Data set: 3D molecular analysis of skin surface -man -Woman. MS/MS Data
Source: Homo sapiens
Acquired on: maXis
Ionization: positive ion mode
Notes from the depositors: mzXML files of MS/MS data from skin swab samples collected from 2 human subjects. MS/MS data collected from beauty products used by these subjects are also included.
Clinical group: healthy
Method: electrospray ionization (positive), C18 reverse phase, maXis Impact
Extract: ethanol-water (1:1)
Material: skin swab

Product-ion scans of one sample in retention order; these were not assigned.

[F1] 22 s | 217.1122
114.9648 100, 114.9841 70, 116.1028 28, 128.9835 82
129.9549 82, 144.0686 94, 155.9982 68, 174.0477 72
174.9885 100, 191.0193 90, 192.0632 100, 193.1182 18
199.0003 66, 201.0042 68, 209.0134 26, 215.0144 96
215.1369 76

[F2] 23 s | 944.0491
142.0716 69, 147.1110 82, 203.0522 100, 318.3765 67
341.0667 90, 365.1422 57, 368.9549 65, 448.8188 86
483.9204 65, 504.8758 63, 541.8658 59, 576.9371 65
620.6061 71, 679.8212 59, 682.1425 73, 687.9294 94
750.8674 73, 767.4981 100

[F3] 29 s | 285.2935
94.9798 61, 108.0334 74, 111.0828 64, 112.1213 60
125.0920 62, 131.0325 57, 131.1054 45, 181.1603 44
201.1905 45, 201.2102 59, 202.1853 45, 228.1152 100
237.0127 41, 239.1468 57, 241.1483 50, 251.0253 51
265.2556 51, 283.1324 44

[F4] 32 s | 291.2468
106.8782 34, 133.9554 36, 140.1026 27, 142.1214 24
144.0807 23, 144.1046 27, 160.1335 100, 161.1446 30
179.0532 30, 198.0863 27, 211.1509 27, 246.9839 32
254.0551 36, 266.9535 25, 270.9417 24, 270.9908 25
273.2096 52, 289.2006 24

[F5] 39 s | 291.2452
98.0617 53, 112.1190 51, 126.9796 42, 133.9458 36
140.1023 38, 147.1396 65, 154.9483 40, 160.1336 100
174.9912 42, 178.9489 59, 183.2121 55, 190.8540 41
207.9556 50, 253.1830 43, 273.0645 49, 273.2172 93
274.2134 55, 289.2062 37

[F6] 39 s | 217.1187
132.0570 44, 152.9705 98, 171.0751 96, 176.1540 36
176.9288 80, 194.9391 73, 195.0474 91, 196.9754 100
215.0403 91

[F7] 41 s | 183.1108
97.9307 24, 97.9716 34, 98.0450 33, 100.0532 25
101.9009 28, 112.0263 35, 132.8861 27, 137.1430 30
139.9639 30, 141.9596 100, 145.9303 27, 159.9745 37
161.9494 28, 164.9643 35, 165.0564 27, 168.0071 27
180.0821 27, 181.1117 32

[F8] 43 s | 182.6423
95.9869 23, 97.9642 27, 99.1298 34, 114.9945 36
141.9597 100, 146.9345 22, 146.9948 38, 161.9722 21
181.0800 17

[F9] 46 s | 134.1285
131.9998 85, 132.0730 20, 132.1096 100

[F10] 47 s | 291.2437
98.1020 43, 100.0750 38, 142.1241 36, 160.1336 100
161.1363 30, 196.0212 36, 198.9155 45, 199.0699 35
203.0175 38, 209.9547 29, 212.0360 42, 231.0572 39
250.8953 39, 250.9836 32, 261.1898 38, 263.0457 30
273.2111 31, 274.2232 46

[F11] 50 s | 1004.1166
172.0783 16, 472.7112 15, 476.7915 16, 479.8730 16
524.4076 22, 626.3279 13, 678.7861 12, 683.7155 15
722.6041 5, 802.9991 23, 840.8751 25, 943.9949 100
944.9935 33, 945.8508 4, 945.9705 15, 946.0193 18
949.2323 12, 970.6583 5

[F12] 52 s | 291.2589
112.9866 15, 113.9065 20, 124.1164 23, 140.1068 17
142.1173 22, 160.0302 18, 160.1330 100, 161.1373 25
186.9807 12, 192.1619 16, 216.2059 18, 233.0336 22
271.1110 11, 273.2187 54, 288.9453 25, 289.0941 14

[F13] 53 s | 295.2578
95.0435 11, 102.0958 10, 120.0793 11, 160.0327 16
160.1322 77, 161.0918 13, 198.8790 14, 215.9252 10
226.8775 10, 236.0473 16, 239.2367 27, 248.0506 16
252.9610 10, 257.2445 20, 271.0914 13, 277.1705 16
291.8822 13, 293.2418 100

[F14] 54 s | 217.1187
129.9817 88, 133.9272 75, 138.9503 58, 139.0793 96
141.0955 73, 155.0472 73, 174.9435 86, 174.9855 63
176.9386 63, 176.9735 23, 178.1190 75, 182.9722 77
195.9459 79, 199.0418 100, 199.1429 75, 212.0302 25
215.0546 83

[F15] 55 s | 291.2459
103.0713 13, 144.0946 20, 145.9157 13, 150.1138 11
158.9645 8, 160.1339 100, 161.1347 20, 182.9991 13
187.8415 10, 219.8142 12, 221.9348 12, 224.0894 31
231.1388 15, 273.2220 18, 275.2257 17, 289.1736 22

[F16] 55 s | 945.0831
344.9058 66, 390.9183 100, 424.9679 60, 455.3290 47
603.8427 62, 618.7313 45, 663.5056 68, 752.3602 96
769.8954 96, 807.2007 51, 848.7131 55, 896.2163 64
943.2030 72

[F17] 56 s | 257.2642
110.9964 66, 128.8407 69, 128.9831 79, 130.0316 100
131.1072 71, 135.1159 57, 175.9980 55, 182.9722 84
185.9209 66, 187.9288 81, 199.9469 71, 210.8957 74
215.1304 60, 219.0153 76, 236.9322 84, 237.0058 60
252.7901 83, 255.1274 62

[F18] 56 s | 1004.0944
249.2556 18, 472.9797 13, 698.9896 8, 717.7766 6
750.8537 12, 764.4274 14, 836.6566 21, 839.3873 22
866.3005 19, 893.3173 18, 940.3570 11, 943.0380 15
943.9874 100, 944.2484 6, 944.9879 16, 945.1230 12
945.9798 8, 949.9257 8

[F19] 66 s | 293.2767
100.0766 26, 112.9523 22, 139.0425 37, 140.0380 22
140.1087 29, 142.1228 22, 160.0775 31, 160.1320 100
161.1342 54, 176.9306 27, 179.0972 24, 207.0660 29
231.1070 27, 252.0210 24, 273.2162 26, 274.0836 25
274.2207 31, 275.2116 26

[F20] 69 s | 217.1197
141.0998 72, 144.0916 55, 156.9456 46, 157.0479 62
174.9351 19, 193.0008 100, 194.9409 55, 200.9126 42
201.1186 20, 204.7814 14

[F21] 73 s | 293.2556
120.9154 43, 124.0560 42, 139.0318 29, 142.1179 36
149.0422 40, 151.0362 44, 160.1357 62, 217.1717 33
232.9202 34, 249.9619 31, 271.8607 31, 272.8755 31
273.2202 100, 274.2256 43, 290.8346 31, 291.0813 43
291.1877 29, 291.2429 31

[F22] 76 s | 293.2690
102.0937 59, 124.0449 55, 125.8377 67, 142.1250 55
147.8590 67, 153.0483 60, 160.1330 77, 161.1415 69
164.0419 74, 182.1593 55, 182.9471 79, 192.7960 44
254.9037 67, 273.2109 100, 274.2201 53, 291.1123 66
291.1998 52, 291.2419 47

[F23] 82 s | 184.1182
97.9702 27, 98.9608 18, 105.9351 15, 113.9675 8
141.9582 100, 142.0040 16, 142.0348 9, 143.9552 21
145.1033 17, 155.0638 4, 159.9690 42, 161.9788 18
167.0427 22, 167.1019 15, 168.9101 7

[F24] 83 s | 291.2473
102.0933 58, 123.0473 30, 137.1329 37, 139.0387 37
140.1788 28, 142.1226 70, 158.1143 38, 160.1357 100
161.1365 41, 215.7516 37, 226.8524 49, 232.8563 27
246.0007 48, 250.8184 38, 251.0548 33, 257.1933 38
273.2127 46, 289.2129 32

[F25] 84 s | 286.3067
82.0396 38, 96.0877 84, 103.0748 66, 109.8416 73
125.1333 100, 136.1234 81, 156.9878 65, 165.1628 46
192.9729 49, 193.9998 40, 199.0016 43, 230.2188 49
249.2607 69, 253.1909 35, 254.1798 94, 259.2463 47
266.2461 65, 270.9950 47

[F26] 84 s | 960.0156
369.2806 43, 451.0607 100, 574.9932 65, 652.7710 72
682.0276 47, 710.7898 49, 737.8575 47, 802.7758 43
820.7837 50, 846.2874 47, 849.1440 40, 849.4340 61
850.3332 47, 850.8846 50, 867.8259 43, 872.9573 43
897.7021 47, 957.9758 46

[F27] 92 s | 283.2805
111.0798 81, 125.1021 100, 137.1329 86, 139.0505 53
141.1610 86, 145.1228 81, 156.8158 89, 190.9711 82
193.9943 81, 210.1930 75, 223.0825 63, 223.1093 82
227.0952 47, 235.0205 79, 248.2500 65, 251.1273 67
263.8874 47, 265.0752 60

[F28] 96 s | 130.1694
96.0469 35, 113.9633 100, 128.0666 58

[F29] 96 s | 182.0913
96.9402 33, 97.9704 23, 100.9319 23, 113.9635 22
128.9532 22, 131.0315 22, 141.9601 100, 142.9567 18
143.9578 22, 145.9368 13, 159.9655 48, 161.9764 22
165.2013 6

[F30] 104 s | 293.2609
88.0154 15, 110.0024 14, 115.1476 16, 131.0475 16
133.1747 15, 134.0972 18, 139.0423 16, 158.1170 15
160.0598 17, 160.1321 100, 161.1343 16, 204.9493 14
206.0163 15, 235.1641 14, 236.0836 19, 271.9790 19
291.1471 14, 291.2116 15

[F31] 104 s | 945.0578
107.0338 56, 264.0687 70, 422.4429 96, 426.9254 24
585.8917 65, 598.7750 65, 602.9165 41, 622.8643 46
672.6331 39, 718.7979 20, 754.1864 100, 761.8736 50
781.9326 70, 826.3127 63, 884.1005 37, 894.7300 63
924.1119 68, 932.8014 50

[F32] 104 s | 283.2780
107.0976 81, 132.0700 98, 137.0934 74, 194.0000 91
225.1026 100, 243.2246 66, 244.9689 77, 245.0000 64
248.9437 49, 259.2498 64, 263.7196 55, 266.2529 87
267.1336 30

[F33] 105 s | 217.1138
164.0371 100, 174.9930 17, 194.9354 92, 197.9505 79

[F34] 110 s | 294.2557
102.0915 48, 110.9584 10, 129.0076 55, 141.0054 36
142.1229 51, 148.0651 50, 155.0716 34, 160.1309 100
161.1318 50, 174.0520 64, 208.0754 51, 227.9603 44
253.0205 63, 275.2257 42, 292.1705 49

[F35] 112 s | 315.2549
105.0380 56, 114.9514 96, 149.0619 54, 163.1844 98
214.8905 100, 226.9727 96, 270.9038 56, 312.8204 47
313.0668 28, 313.1231 77

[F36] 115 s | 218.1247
89.1166 89, 113.9635 16, 144.0797 77, 145.1063 95
148.0141 93, 153.0904 84, 177.9566 84, 178.9295 100
183.0956 68

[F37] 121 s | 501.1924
189.8181 86, 190.8834 57, 221.0308 53, 253.9234 53
261.0925 60, 272.1105 83, 299.0166 57, 312.9224 53
344.9307 100, 368.8111 55, 369.1054 74, 392.8751 83
392.9146 53, 403.2178 71, 413.5088 69, 432.9171 53
441.2966 76, 456.1221 62

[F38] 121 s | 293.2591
102.9761 35, 103.0568 30, 119.0562 33, 123.0464 55
139.0383 60, 142.1187 41, 147.0449 32, 160.1369 31
160.1556 34, 161.0509 24, 161.1263 26, 165.0614 29
207.0575 30, 267.0298 25, 273.0765 26, 273.2212 34
291.0851 100, 291.2242 32

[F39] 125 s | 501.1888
154.0966 74, 173.0764 84, 205.0007 84, 217.0956 100
221.0011 82, 241.0786 81, 252.9442 82, 271.0445 82
318.1895 82, 349.0043 70, 388.0380 98, 394.7744 79
406.9666 74, 411.0032 72, 416.9594 77, 481.1453 81
484.3459 93, 496.9174 72

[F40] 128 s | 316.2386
96.0000 78, 123.0805 52, 142.9376 60, 152.0603 81
173.1261 55, 178.0626 79, 179.0358 88, 194.0592 97
197.0861 55, 219.0940 76, 221.0750 100, 225.0786 71
235.1000 78, 242.9949 76, 251.0991 84, 270.1082 59
271.0051 71, 281.1026 67

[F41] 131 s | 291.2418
123.0475 42, 160.1313 100, 162.1234 14, 166.9967 36
204.9271 29, 211.0685 49, 231.9860 35, 236.0257 17
245.9824 27, 248.9816 42, 255.8391 5, 272.2582 26
273.2212 35, 289.1237 35, 289.2164 39

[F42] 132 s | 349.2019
110.0483 28, 125.0600 31, 125.1601 19, 138.0294 27
141.9852 27, 153.0529 57, 154.0634 30, 180.0385 38
185.0820 100, 186.0792 31, 187.0752 16, 214.0889 22
217.1279 22, 241.8827 20, 247.1103 31, 299.0027 36
299.9636 55, 332.9721 27

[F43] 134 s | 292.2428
102.0954 31, 115.0345 32, 127.1180 29, 129.0255 37
140.1063 33, 142.1228 35, 160.1361 100, 160.1605 37
161.1355 32, 163.0750 29, 189.0045 23, 189.1687 31
232.0344 29, 233.0206 27, 251.0740 41, 261.1213 23
273.1848 24, 273.2159 57

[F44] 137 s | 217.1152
108.0534 40, 113.9614 77, 174.9509 75, 174.9958 100
176.9254 85, 176.9783 85, 197.0053 71, 199.9463 67
201.9379 90, 215.0568 73

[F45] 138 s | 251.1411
92.0770 70, 98.9986 47, 139.0765 100, 140.1534 92
141.1328 84, 154.9377 81, 176.0555 59, 179.1078 69
186.0424 87, 187.0714 47, 191.0126 73, 195.8895 52
204.0189 78, 218.9851 95, 233.1057 83, 235.0788 56
249.1197 73, 249.2359 69

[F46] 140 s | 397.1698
110.0755 38, 142.9496 38, 167.0738 46, 198.1129 38
225.1474 34, 229.1183 44, 259.0705 45, 271.0150 43
296.0267 38, 303.0909 30, 307.0395 27, 317.1220 37
326.0077 41, 369.0785 36, 379.1516 24, 385.0958 24
385.2520 26, 395.1351 100

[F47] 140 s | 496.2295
152.9820 44, 185.0763 65, 197.0806 46, 199.0046 47
209.0833 100, 225.0788 50, 228.0953 42, 230.0712 42
297.1234 37, 317.1140 44, 321.9707 42, 323.0464 49
347.1324 38, 437.8708 36, 442.1664 38, 464.1301 52
492.1071 37, 493.7729 40

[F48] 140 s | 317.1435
139.9674 25, 140.0451 25, 156.0370 32, 163.0369 29
177.0444 28, 180.0840 28, 181.0600 25, 191.0676 25
194.0597 100, 202.0764 32, 209.0835 79, 220.1027 37
237.0816 27, 259.0673 26, 263.0934 49, 274.0771 49
281.1024 37, 301.2092 25

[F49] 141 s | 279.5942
109.0652 34, 154.0645 28, 161.9714 30, 189.0611 29
199.9547 26, 202.0527 41, 205.0179 19, 221.0426 40
223.8951 18, 236.9315 31, 236.9897 34, 259.0597 27
263.0899 29, 264.1077 25, 268.0685 100, 270.2490 39
277.1463 25, 277.1761 26

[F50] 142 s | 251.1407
112.0784 77, 138.8958 66, 145.0678 73, 158.9314 63
169.1328 69, 205.9621 100, 206.0220 63, 206.1592 55
207.8485 53, 211.0858 58, 211.9338 73, 212.9809 79
222.9521 58, 223.0383 79, 228.1073 61, 232.8202 65
241.1466 47, 249.0820 90

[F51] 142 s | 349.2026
101.0405 100, 121.0337 92, 127.0350 88, 185.0854 87
198.0681 81, 200.8477 79, 237.0877 65, 251.0331 71
251.1049 85, 255.0947 67, 256.1160 67, 279.9628 65
285.0067 69, 289.0085 87, 299.0544 79, 316.0632 67
329.0438 85, 331.0177 88

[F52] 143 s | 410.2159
111.0443 87, 126.1663 66, 151.0437 57, 181.0466 64
193.0699 57, 228.8142 71, 311.0838 82, 318.9248 75
320.9467 68, 321.2141 84, 324.1562 77, 331.0720 68
334.3353 75, 346.9218 55, 363.8517 91, 379.1361 71
389.9692 68, 404.1933 100

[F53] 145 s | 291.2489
98.0977 49, 103.0548 60, 107.0524 45, 115.0580 55
139.0417 59, 140.1110 52, 146.1172 54, 152.0604 47
160.1378 100, 161.1357 65, 173.8208 42, 189.0210 44
190.7926 53, 247.0634 55, 253.1866 87, 282.0879 52
289.0017 47, 289.1291 53

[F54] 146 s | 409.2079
141.0502 64, 176.9466 62, 216.9023 83, 220.8356 62
235.0606 100, 240.9707 71, 259.1187 64, 292.8001 81
318.9357 78, 322.1924 66, 325.1784 86, 342.1790 88
349.2054 76, 352.0486 67, 365.3453 97, 371.1845 71
375.4525 71, 389.1722 66

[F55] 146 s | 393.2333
123.0409 43, 146.8953 55, 149.0231 97, 151.0927 40
167.0431 51, 200.9268 69, 216.1117 39, 236.8979 65
267.0949 57, 306.0189 31, 311.1613 100, 332.1812 15
334.7360 21, 335.3370 47, 338.0318 23, 391.1573 51
391.1848 29, 391.2990 40

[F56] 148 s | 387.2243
162.0120 20, 174.1070 19, 178.1133 20, 189.1224 27
207.1393 100, 208.1480 21, 225.1456 19, 226.1419 31
233.0603 21, 255.1172 17, 267.2770 23, 305.0205 21
346.9480 16, 354.0566 21, 358.6925 21, 364.0835 18
369.1514 18, 387.2234 18

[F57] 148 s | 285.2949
80.9171 42, 158.9942 50, 167.0739 68, 179.0680 39
195.0327 60, 197.0500 39, 205.1177 42, 223.0889 46
242.9860 54, 244.0822 43, 248.2411 42, 257.3023 54
265.2527 64, 267.1388 42, 267.1664 44, 283.1176 76
283.1472 100, 283.1922 40

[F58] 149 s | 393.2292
167.0301 54, 205.0406 65, 209.0380 85, 213.1582 65
215.0276 93, 218.9999 50, 300.1050 50, 322.1636 61
331.1808 59, 334.0553 100, 345.0229 56, 348.3801 82
349.9122 52, 350.0797 70, 352.1530 70, 374.1578 54
391.2083 72, 391.2358 57

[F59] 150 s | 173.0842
100.9905 82, 110.0087 53, 114.0888 100, 130.9701 100
131.0088 78, 152.1537 12, 158.1171 90, 167.1665 96

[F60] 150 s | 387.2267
123.0872 15, 135.1178 15, 136.0794 15, 144.8714 17
173.0581 16, 182.0843 16, 183.9959 17, 189.1253 19
207.1383 100, 225.1495 16, 227.1615 18, 267.0719 15
296.1910 20, 298.0846 16, 313.2004 16, 327.0109 16
368.2339 15, 371.2328 47

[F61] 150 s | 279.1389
139.0811 100, 190.0978 16, 190.8778 56, 231.1138 60
236.9957 67, 245.1839 74, 260.1510 68, 261.1277 67

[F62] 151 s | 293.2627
97.9696 14, 114.0952 13, 120.0810 13, 142.1275 12
158.1120 13, 160.1340 100, 166.0208 18, 173.1210 20
229.1304 14, 233.1300 13, 239.0190 12, 248.1657 14
269.1410 11, 273.2112 14, 291.2219 10

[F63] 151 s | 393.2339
140.1416 100, 149.0229 61, 151.0632 55, 167.0326 77
177.0550 87, 211.0482 79, 253.1120 50, 307.1511 77
309.1598 79, 349.0303 71, 352.1977 59, 352.3994 52
353.1881 57, 372.1855 77, 376.0849 50, 391.1355 73
391.2632 57, 391.3223 77

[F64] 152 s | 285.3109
124.9620 27, 132.0060 31, 154.0644 27, 178.9613 31
195.0659 39, 195.1020 33, 196.0148 39, 207.1317 29
209.1846 28, 210.0663 39, 224.0975 33, 245.0343 30
249.0567 28, 251.0799 39, 253.0708 33, 265.1318 39
283.0813 33, 283.1506 100

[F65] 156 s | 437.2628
88.0788 72, 114.0569 75, 130.0448 70, 186.0858 60
206.0477 64, 281.0259 100, 316.1445 70, 323.2646 94
327.0468 94, 333.1283 66, 345.1263 70, 363.2141 77
368.1729 64, 375.0012 64, 379.8687 58, 435.2844 60
435.3176 70, 435.7038 79

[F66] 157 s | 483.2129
137.0598 54, 145.0630 42, 160.0044 51, 161.0634 55
202.8692 41, 221.1017 44, 265.0949 60, 267.1466 52
267.2767 46, 271.0870 45, 316.1303 56, 364.0641 56
394.0551 51, 422.1730 48, 433.0576 42, 457.1423 43
474.8842 43, 481.1016 100

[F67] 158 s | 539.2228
123.0430 98, 180.0705 87, 197.0806 75, 266.9872 100
280.0659 83, 281.1393 83, 283.1450 87, 285.1342 79
289.0693 83, 325.1996 83, 368.1537 85, 377.1700 75
413.1119 83, 439.9970 87, 464.0571 98, 480.4883 79
489.9858 87, 498.4890 94

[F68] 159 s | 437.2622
98.9727 75, 147.0446 53, 156.0791 86, 172.0280 50
196.1178 66, 196.9687 55, 239.0003 45, 295.1881 48
297.9950 78, 303.0837 53, 351.0182 67, 354.2208 72
362.1034 88, 380.9514 77, 391.2117 100, 415.2217 44
417.2639 81, 432.0888 59

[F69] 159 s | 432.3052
134.9996 40, 136.0746 27, 228.1131 41, 233.0812 31
237.8326 34, 255.0627 36, 261.1146 35, 296.2113 29
303.0906 36, 326.9243 34, 347.1773 31, 350.1873 38
367.2300 27, 372.2328 39, 394.0865 42, 415.2560 100
416.2524 34, 428.1266 26

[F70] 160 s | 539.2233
135.0390 66, 169.0835 72, 181.0491 61, 275.0925 66
283.1470 61, 313.0910 63, 316.2222 76, 319.0134 64
369.9733 66, 378.1135 72, 417.9228 81, 480.0587 75
480.4774 100, 489.4777 66, 489.5099 76, 498.4813 85
517.0986 84, 537.3358 70

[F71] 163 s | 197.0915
133.0860 74, 136.0770 69, 140.0497 76, 153.0927 67
154.9648 47, 156.9630 74, 158.0069 53, 170.9727 35
175.0482 100, 177.0920 67, 179.1104 64, 195.0631 59
195.1074 74, 195.1126 71

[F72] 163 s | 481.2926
107.0482 56, 121.0643 77, 179.0891 61, 196.8599 59
204.0387 70, 236.0836 60, 237.0569 69, 257.0786 64
269.1703 70, 273.0796 84, 297.9608 63, 344.9710 73
393.0128 100, 396.8926 60, 411.9316 67, 420.0127 63
436.3229 61, 463.0716 63

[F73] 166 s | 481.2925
84.0690 41, 115.0579 44, 137.0607 100, 143.1185 43
193.0449 36, 207.0971 48, 213.0709 50, 218.1171 42
257.1328 45, 292.1224 38, 295.0480 38, 390.1419 37
393.0838 38, 394.1222 49, 411.1241 45, 462.2710 45
463.1571 37, 478.3511 42

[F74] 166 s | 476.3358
131.0702 37, 167.0994 32, 176.0290 28, 191.0620 35
257.1456 24, 279.1474 30, 287.1101 27, 297.1512 29
320.1021 46, 327.1547 32, 368.1154 27, 371.0651 35
377.9046 28, 384.2095 34, 387.0826 23, 415.2374 32
429.1898 34, 459.2785 100
